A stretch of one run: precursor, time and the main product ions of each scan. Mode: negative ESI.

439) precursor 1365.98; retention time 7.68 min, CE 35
MZ               abundance [%]
1091.4000        100.0

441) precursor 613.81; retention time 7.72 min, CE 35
MZ               abundance [%]
467.9984         59.4
525.1940         43.3
525.7956         100.0
537.6797         51.4
542.0621         72.1
546.1353         51.4
548.5944         32.4
567.6138         67.7
590.3336         62.3
592.3303         80.5

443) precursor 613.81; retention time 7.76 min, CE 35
MZ               abundance [%]
306.9826         15.2
424.3704         44.9
467.9684         22.9
510.1549         36.0
517.7647         22.9
524.6697         59.9
526.0721         39.9
537.4547         36.2
567.9652         20.0
569.3969         33.7
581.5104         100.0
590.1503         59.9
590.8033         69.6
595.0756         31.1
595.8272         53.5

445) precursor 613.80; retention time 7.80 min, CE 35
MZ               abundance [%]
495.7054         19.6
523.7910         11.9
546.0213         14.7
567.9754         23.9
581.4562         100.0
590.6293         40.7

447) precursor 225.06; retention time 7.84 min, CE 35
MZ               abundance [%]
122.0286         5.1
139.1523         3.1
143.0614         6.6
151.0936         7.4
162.9794         8.0
165.1373         2.7
166.9389         12.6
177.0349         5.8
178.9277         100.0
181.0251         11.5
194.8891         6.2
196.8262         6.4
199.1217         4.2
205.1098         11.7
206.8770         23.8

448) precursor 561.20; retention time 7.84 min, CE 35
MZ               abundance [%]
403.1766         30.9
415.0309         32.5
425.1109         9.5
468.8263         9.5
471.1843         17.7
472.8065         7.6
487.1438         7.4
515.0014         23.2
517.1598         20.9
537.5574         16.4
542.9600         41.5
552.5134         100.0

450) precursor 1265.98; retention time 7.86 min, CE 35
MZ               abundance [%]
1105.8999        100.0
1221.2295        41.3

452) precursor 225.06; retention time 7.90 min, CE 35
MZ               abundance [%]
136.9866         4.9
152.8577         19.5
163.0383         12.2
178.9977         100.0
179.9828         2.9
180.8676         20.5
189.1679         13.6
193.8425         3.1
195.0784         6.5
205.2428         10.7
207.0258         52.9
209.0349         4.9

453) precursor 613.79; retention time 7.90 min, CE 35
MZ               abundance [%]
369.3380         12.7
405.8818         11.8
466.9665         6.6
474.0516         14.1
529.7653         13.4
540.7847         18.5
567.8035         100.0
568.4751         6.7
570.1067         52.2
580.8890         11.1
589.8417         49.2
591.0765         80.5
596.2659         18.5
599.7657         28.3
604.3918         21.2
605.1248         23.7

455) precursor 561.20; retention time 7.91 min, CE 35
MZ               abundance [%]
384.6505         20.7
429.2174         13.7
472.9331         15.1
503.4806         11.6
508.8427         50.5
514.9260         47.6
517.1981         32.2
530.5217         7.5
537.8657         9.4
538.5806         24.5
542.7761         100.0
551.8015         94.2
552.9312         42.9

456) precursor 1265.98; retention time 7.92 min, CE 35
MZ               abundance [%]
1005.8529        11.1
1105.9949        100.0
1177.2825        27.2

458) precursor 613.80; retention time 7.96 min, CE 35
MZ               abundance [%]
466.7638         34.2
525.6907         60.7
540.1161         16.4
546.9913         16.7
553.5099         93.6
559.3585         23.5
566.7523         32.3
567.9020         70.1
569.2256         31.7
577.8383         28.2
582.2480         40.6
590.2852         100.0
590.9084         15.7
595.2355         99.1
596.2333         29.7
600.0693         33.1
600.7174         34.1
603.8806         57.8

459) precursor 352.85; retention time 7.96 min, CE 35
MZ               abundance [%]
147.0330         3.1
191.0089         4.6
262.9160         100.0
264.8895         5.6
285.3102         2.4
293.3244         6.1
306.9705         13.3
308.9902         21.4
334.8328         7.0
344.4095         3.4

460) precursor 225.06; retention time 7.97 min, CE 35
MZ               abundance [%]
138.9481         2.8
148.9267         2.7
177.0231         3.6
179.0306         100.0
180.8709         11.3
195.1515         6.0
197.1014         2.9
206.9923         17.8

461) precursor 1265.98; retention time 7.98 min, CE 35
MZ               abundance [%]
907.1837         72.6
1005.6608        61.4
1106.1591        100.0

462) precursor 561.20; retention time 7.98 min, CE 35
MZ               abundance [%]
472.8659         32.2
488.9882         20.8
493.3104         14.0
499.7059         12.2
515.2448         58.8
515.9515         46.8
517.9050         30.8
523.9448         51.5
530.5320         23.6
537.4731         6.1
538.2654         18.5
542.9720         47.6
543.8073         8.2
546.2875         15.3
551.3765         9.7
552.1696         100.0

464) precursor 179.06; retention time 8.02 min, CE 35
MZ               abundance [%]
70.9226          2.7
86.9696          2.4
88.8791          26.2
118.9487         10.8
130.9516         6.4
133.0556         3.6
134.9716         100.0
142.9629         16.9
150.8551         15.3
160.9886         28.5
164.0858         5.8

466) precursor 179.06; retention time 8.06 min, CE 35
MZ               abundance [%]
88.9157          32.8
101.0224         7.9
121.9505         5.1
122.9180         5.5
134.8867         100.0
142.9895         46.8
149.1178         16.0
151.0268         3.1
161.0196         64.0

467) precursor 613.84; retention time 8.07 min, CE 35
MZ               abundance [%]
307.8339         22.0
467.9060         52.5
521.6264         42.7
525.7347         89.9
536.9595         23.3
557.4266         47.7
567.4664         100.0
568.1467         28.2
570.1407         27.5
570.8707         79.0
583.2944         45.5
584.8869         23.4
590.7886         30.3
595.3232         48.5
596.0043         20.9
604.8399         19.2

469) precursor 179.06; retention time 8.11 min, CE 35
MZ               abundance [%]
118.7879         100.0
135.0076         62.4
161.2181         55.9

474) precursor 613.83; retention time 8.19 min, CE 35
MZ               abundance [%]
289.1918         15.7
468.2069         18.4
495.8790         17.7
525.9612         100.0
566.2608         19.8
568.4113         43.3
570.9484         11.6
573.0159         28.1
585.4904         8.8
590.6758         52.1
594.1231         25.3
604.3870         22.5

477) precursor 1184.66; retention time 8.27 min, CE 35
MZ               abundance [%]
1140.3740        100.0

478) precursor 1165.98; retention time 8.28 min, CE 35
MZ               abundance [%]
906.0164         17.2
1005.8794        100.0
1148.7268        16.1

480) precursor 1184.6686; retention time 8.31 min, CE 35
MZ               abundance [%]
1083.1632        100.0

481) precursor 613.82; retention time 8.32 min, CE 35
MZ               abundance [%]
481.6857         58.8
523.4462         33.8
525.6490         84.8
526.3271         46.7
539.3926         25.3
549.9358         28.3
569.2237         34.6
569.9013         36.0
570.8784         44.3
590.2766         100.0
595.3083         34.3

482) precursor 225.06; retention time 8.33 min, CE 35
MZ               abundance [%]
94.8561          3.3
151.1074         6.0
153.8489         4.3
163.1586         19.3
179.0318         100.0
180.0394         2.4
180.8265         23.1
192.9764         5.7
196.9163         2.0
205.1606         26.3
207.1122         41.9

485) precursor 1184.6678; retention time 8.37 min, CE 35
MZ               abundance [%]
1165.8875        100.0

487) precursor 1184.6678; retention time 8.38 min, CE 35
MZ               abundance [%]
450.0168         100.0

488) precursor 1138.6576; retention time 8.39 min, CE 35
MZ               abundance [%]
473.5331         16.1
500.4573         16.5
517.8680         16.9
620.6565         21.5
702.4333         24.5
726.3852         10.0
727.8234         33.8
739.5311         14.3
744.7019         64.6
839.6593         17.4
992.6248         68.8
996.7610         12.2
1073.5718        87.4
1083.2566        21.8
1096.6604        100.0
1102.7861        55.6
1120.6648        66.7
1121.7828        30.0

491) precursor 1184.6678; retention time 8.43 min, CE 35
MZ               abundance [%]
1165.9960        100.0

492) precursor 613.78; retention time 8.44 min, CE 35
MZ               abundance [%]
343.0482         32.6
445.8397         34.3
482.8826         47.6
525.1225         35.7
526.1279         26.6
541.8449         32.8
551.2542         19.3
567.9635         86.5
569.4825         63.9
570.7545         51.1
587.7859         25.2
590.4295         31.3
596.1014         34.3
604.9412         77.6
606.8839         100.0

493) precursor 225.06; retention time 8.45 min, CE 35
MZ               abundance [%]
84.8839          3.2
160.8638         3.9
178.9398         100.0
180.9191         13.6
195.0459         4.6
204.9816         3.6
207.0318         33.7
222.8824         5.4

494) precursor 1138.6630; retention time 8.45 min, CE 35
MZ               abundance [%]
588.6425         8.4
726.6617         17.1
740.8224         20.4
744.5585         62.3
882.6367         11.7
964.4155         11.2
982.6840         9.4
992.7039         100.0
1096.6316        60.8
1103.3477        19.3
1120.6594        31.5
1121.7483        95.6
1123.2302        12.8

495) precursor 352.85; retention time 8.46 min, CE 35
MZ               abundance [%]
190.9351         7.8
209.1422         2.6
218.9452         10.2
261.2624         2.1
262.9360         100.0
265.0162         37.1
267.2713         7.7
293.1718         3.3
306.7808         12.1
309.0517         31.2
325.2565         2.4

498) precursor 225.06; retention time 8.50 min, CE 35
MZ               abundance [%]
110.9085         2.2
151.1731         8.3
153.1096         3.9
165.0636         8.9
166.9772         3.5
178.9352         100.0
181.1189         6.5
188.8855         2.6
205.1141         26.1
206.9016         55.3
208.8404         2.6

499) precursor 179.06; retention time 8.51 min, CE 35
MZ               abundance [%]
88.9724          34.4
113.0558         7.9
122.9233         5.6
135.0085         100.0
136.9882         3.2
143.0334         17.0
148.9526         7.5
158.9803         6.9
160.8608         13.2

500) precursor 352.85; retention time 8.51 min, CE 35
MZ               abundance [%]
190.8102         4.8
218.9402         2.5
235.2487         4.0
262.8362         100.0
264.9303         2.5
307.0739         19.8
308.9300         9.5

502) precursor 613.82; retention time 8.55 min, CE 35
MZ               abundance [%]
412.2018         18.0
437.3790         37.8
439.3902         39.9
481.7441         27.5
539.8082         10.2
540.7187         44.7
542.3594         19.7
556.2431         29.0
565.3475         27.5
567.7786         53.1
579.1702         35.8
580.7936         29.2
583.1163         17.1
591.3898         100.0
595.8027         17.1

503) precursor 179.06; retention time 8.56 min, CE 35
MZ               abundance [%]
59.0461          13.8
88.9566          21.2
101.1146         4.6
112.9533         3.2
118.9190         29.1
122.9420         2.1
130.8823         3.2
135.0356         100.0
142.9611         13.4
149.1872         9.8
151.0108         21.1
161.1075         33.2

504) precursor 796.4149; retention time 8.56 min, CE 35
MZ               abundance [%]
282.0540         3.7
384.3284         4.2
387.2916         4.1
507.5206         12.5
508.3997         2.2
542.3617         2.4
584.5049         2.3
586.1447         5.9
650.5143         3.2
661.8317         7.4
680.7057         2.5
689.6576         3.1
704.1821         2.1
705.3716         5.1
707.8035         2.1
732.4849         100.0
781.7056         5.9
786.6522         4.1

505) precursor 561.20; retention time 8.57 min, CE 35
MZ               abundance [%]
464.8438         30.6
469.0160         10.5
470.9401         14.6
502.9820         19.9
505.2774         6.5
513.3007         16.5
516.2706         9.2
516.9575         10.5
538.0897         44.2
538.8741         27.1
542.7825         47.2
543.4896         44.8
545.9214         10.5
551.6715         70.6
552.5380         100.0

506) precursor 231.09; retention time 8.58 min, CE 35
MZ               abundance [%]
68.9718          15.0
98.8750          26.3
111.0293         27.6
112.9002         29.1
115.0643         16.1
124.9645         21.4
143.0145         28.3
158.9658         27.9
164.9941         21.9
166.7984         7.8
182.8579         28.8
185.0757         91.0
187.0788         60.8
189.0133         6.0
195.0711         30.2
203.0953         9.3
213.0534         100.0
215.9120         20.1

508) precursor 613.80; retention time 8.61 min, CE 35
MZ               abundance [%]
313.0246         92.6
468.0890         15.4
523.8224         29.6
525.8257         100.0
560.0563         26.1
561.3323         43.1
565.5152         23.7
567.4879         20.6
570.7294         15.7
581.3315         15.4
581.9493         63.3
590.3381         89.8
595.5861         86.4
604.3973         71.5

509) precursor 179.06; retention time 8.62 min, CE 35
MZ               abundance [%]
63.9588          4.5
70.9979          14.1
87.9219          10.8
99.0526          5.8
113.0635         9.6
118.9542         48.0
131.0248         16.5
134.8497         100.0
142.8665         36.4
151.0235         15.0
160.9188         66.0

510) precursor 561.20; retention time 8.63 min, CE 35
MZ               abundance [%]
290.1378         5.3
382.0543         7.1
472.9432         54.3
505.7890         51.0
515.1373         17.6
516.6577         72.5
517.4752         35.6
524.6451         33.9
528.8051         53.6
537.4355         13.8
538.3909         10.5
542.5113         7.2
543.1892         30.8
551.3588         100.0

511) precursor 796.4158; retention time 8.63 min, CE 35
MZ               abundance [%]
246.8461         3.7
347.2030         2.9
384.1740         7.6
402.2162         6.1
505.5037         5.5
532.6264         2.9
578.6780         3.6
661.0794         7.5
705.9308         7.1
707.8078         7.0
712.8942         3.7
714.5169         3.0
732.5273         100.0
734.7294         2.2
740.9915         2.0
750.6072         2.4
781.5386         7.2
787.5169         2.2

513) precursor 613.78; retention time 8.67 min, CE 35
MZ               abundance [%]
492.2877         8.5
503.8953         10.0
525.1358         57.0
525.9706         29.3
561.2384         89.9
567.7312         100.0
569.9066         7.1
591.2285         41.9
595.4669         92.1
604.8922         17.5

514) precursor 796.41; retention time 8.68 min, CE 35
MZ               abundance [%]
264.2100         3.6
337.9722         3.5
410.6647         4.0
507.4406         22.3
532.3821         3.0
578.4791         2.8
633.9962         5.9
647.3770         7.7
705.6460         13.1
712.7830         3.2
732.4225         100.0
733.0942         2.4
753.0583         6.8
778.2650         17.8
781.6374         2.8
786.8696         2.1

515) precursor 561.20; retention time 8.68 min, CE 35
MZ               abundance [%]
303.9049         16.0
477.0630         7.8
487.8667         21.8
498.6577         21.4
503.7084         36.5
514.9302         6.5
516.8250         55.7
517.4851         26.6
524.8290         36.5
528.8228         47.0
538.0569         13.2
538.7853         10.5
542.7037         46.5
551.8581         100.0
552.5244         46.5

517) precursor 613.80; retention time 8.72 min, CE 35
MZ               abundance [%]
203.1259         67.2
397.8156         33.1
467.5676         37.6
553.0416         62.1
558.7361         30.0
567.8134         66.7
569.2908         29.5
578.5773         42.4
590.8998         92.4
604.1120         100.0

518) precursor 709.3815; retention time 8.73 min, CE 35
MZ               abundance [%]
315.2338         42.3
507.5903         100.0
519.5620         62.8
528.9686         20.2
563.0263         56.2
655.8782         58.6
662.6262         34.5
663.7122         57.2
685.4023         9.7

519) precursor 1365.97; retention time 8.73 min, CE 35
MZ               abundance [%]
1206.0929        100.0

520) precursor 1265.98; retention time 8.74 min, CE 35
MZ               abundance [%]
1005.8434        13.4
1106.1831        100.0

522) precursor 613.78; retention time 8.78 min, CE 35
MZ               abundance [%]
451.6703         40.9
466.7867         20.4
468.2021         9.6
477.6724         10.5
507.8941         24.8
523.7376         13.2
525.7945         38.8
540.0130         40.9
548.1042         15.0
551.4466         14.1
562.3477         12.3
567.4393         59.4
571.3550         65.9
583.7275         6.4
586.9890         19.2
591.1435         100.0
604.4728         20.3
607.4030         15.4

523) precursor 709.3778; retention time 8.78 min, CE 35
MZ               abundance [%]
246.8658         24.4
272.0453         23.0
315.2595         14.8
507.5070         87.1
538.9360         57.6
563.4669         12.5
620.6522         34.0
637.6541         30.2
640.7784         12.5
654.9327         25.7
663.6944         51.6
665.1656         33.3
665.7694         14.1
673.8962         55.9
686.2844         66.8
690.7341         51.2
693.8090         99.3
698.2054         100.0

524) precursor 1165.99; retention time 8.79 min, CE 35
MZ               abundance [%]
806.2032         3.9
823.8741         7.9
906.3557         6.8
1005.8680        100.0
1006.5132        7.4
1102.7168        16.2
1129.1233        23.1

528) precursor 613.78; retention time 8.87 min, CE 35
MZ               abundance [%]
466.8608         15.5
524.1390         14.7
526.0375         60.3
557.9474         19.7
567.0159         27.1
569.2485         100.0
569.9047         21.3
585.5923         27.1
591.0101         48.0
592.3456         52.2
595.5278         13.4
596.9605         35.4
604.4761         24.2

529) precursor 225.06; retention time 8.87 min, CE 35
MZ               abundance [%]
138.9692         2.6
151.0064         3.7
152.8749         3.5
163.2003         2.5
164.9818         2.2
179.0096         100.0
180.9691         10.2
189.1679         2.7
195.1109         2.1
196.7859         5.6
206.8619         10.8
211.1371         4.1

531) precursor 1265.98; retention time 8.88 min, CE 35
MZ               abundance [%]
1106.2966        100.0
1167.3181        38.1
1232.4683        22.4

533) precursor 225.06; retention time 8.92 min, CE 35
MZ               abundance [%]
127.0771         3.0
161.0105         2.3
178.8717         100.0
180.9249         9.3
189.2287         5.9
205.0631         8.1
206.8475         18.7

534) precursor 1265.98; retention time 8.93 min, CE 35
MZ               abundance [%]
1106.2574        100.0

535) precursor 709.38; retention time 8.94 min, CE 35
MZ               abundance [%]
218.9821         10.4
315.0253         24.6
443.2814         5.4
507.5297         96.0
519.2887         16.9
563.7432         26.7
575.0693         8.3
621.1469         6.5
638.1911         8.7
640.7120         12.0
646.7164         11.4
662.9165         62.1
664.8134         10.0
665.5175         58.8
673.2855         19.2
685.6367         100.0

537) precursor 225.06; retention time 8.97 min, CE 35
MZ               abundance [%]
150.8503         5.6
153.0669         5.5
178.9746         100.0
184.2042         7.1
196.9281         3.9
205.1996         3.7
206.9155         14.8
207.9028         9.5

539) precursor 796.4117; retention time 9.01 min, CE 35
MZ               abundance [%]
338.1531         6.5
384.0430         4.7
507.3834         11.6
576.1553         4.9
647.7222         2.8
732.4354         100.0
750.4211         6.6
777.0574         12.9

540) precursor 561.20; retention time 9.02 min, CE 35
MZ               abundance [%]
371.2271         6.0
416.8379         8.0
426.8219         17.1
471.2850         9.0
483.6893         100.0
499.0100         21.2
504.7602         14.6
514.8613         55.2
517.1132         40.4
534.1003         14.6
538.2016         32.8
538.9420         15.1
542.8433         44.1
543.7458         10.0

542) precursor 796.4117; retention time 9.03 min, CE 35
MZ               abundance [%]
338.2278         5.1
402.3555         3.6
507.4611         10.0
508.3788         4.9
586.4081         4.0
650.3492         6.1
651.3527         5.2
663.6199         4.4
677.6465         7.6
706.4391         11.1
709.8112         4.5
730.3297         4.8
732.5401         100.0
733.5887         48.3
751.0584         3.2
774.3976         3.6
778.6057         2.4
782.5925         2.5

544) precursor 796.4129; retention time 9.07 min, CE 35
MZ               abundance [%]
264.2029         5.0
384.3635         5.0
402.3014         5.2
463.7025         2.3
507.4058         16.6
530.3752         4.4
626.3472         3.8
648.7568         6.1
650.4521         9.6
651.9140         5.2
708.7686         3.7
728.7338         7.3
732.5056         100.0
734.9067         5.6
749.9040         5.8
766.8988         5.0
772.8356         5.0

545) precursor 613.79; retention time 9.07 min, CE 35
MZ               abundance [%]
523.4022         31.8
525.0321         31.9
529.7840         77.8
546.3562         27.5
569.8560         9.3
583.1452         8.6
589.8907         100.0
591.4526         15.1
593.5439         28.1
595.1263         13.5
595.8080         48.2
596.6032         8.6
604.8090         54.4
605.4328         20.9

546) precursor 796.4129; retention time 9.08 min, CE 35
MZ               abundance [%]
320.3362         5.5
402.2966         15.1
403.3294         11.4
507.4160         34.8
508.6204         12.9
533.1655         5.9
578.3978         9.4
651.6475         10.2
689.3197         7.1
705.4765         8.2
706.4182         5.8
732.4941         100.0
733.4485         31.8
738.6816         26.7
750.8051         5.3
753.7874         4.1
778.8555         25.5
779.9794         5.0

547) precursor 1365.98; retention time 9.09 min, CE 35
MZ               abundance [%]
391.5130         60.5
1217.8809        100.0

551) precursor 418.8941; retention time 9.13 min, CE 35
MZ               abundance [%]
273.0414         4.5
288.9897         32.6
304.9238         100.0

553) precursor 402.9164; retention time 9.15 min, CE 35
MZ               abundance [%]
272.8881         11.3
288.9954         100.0

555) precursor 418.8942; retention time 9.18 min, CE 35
MZ               abundance [%]
288.9572         27.3
304.9193         100.0
375.0331         2.8

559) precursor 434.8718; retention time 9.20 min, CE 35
MZ               abundance [%]
288.9605         8.0
304.9116         100.0

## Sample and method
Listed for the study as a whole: food metagenome, blank sample
Instrument: LTQ-FT (Thermo Fisher Scientific)
Sample: organism: food metagenome; food: Yogurt
Dataset: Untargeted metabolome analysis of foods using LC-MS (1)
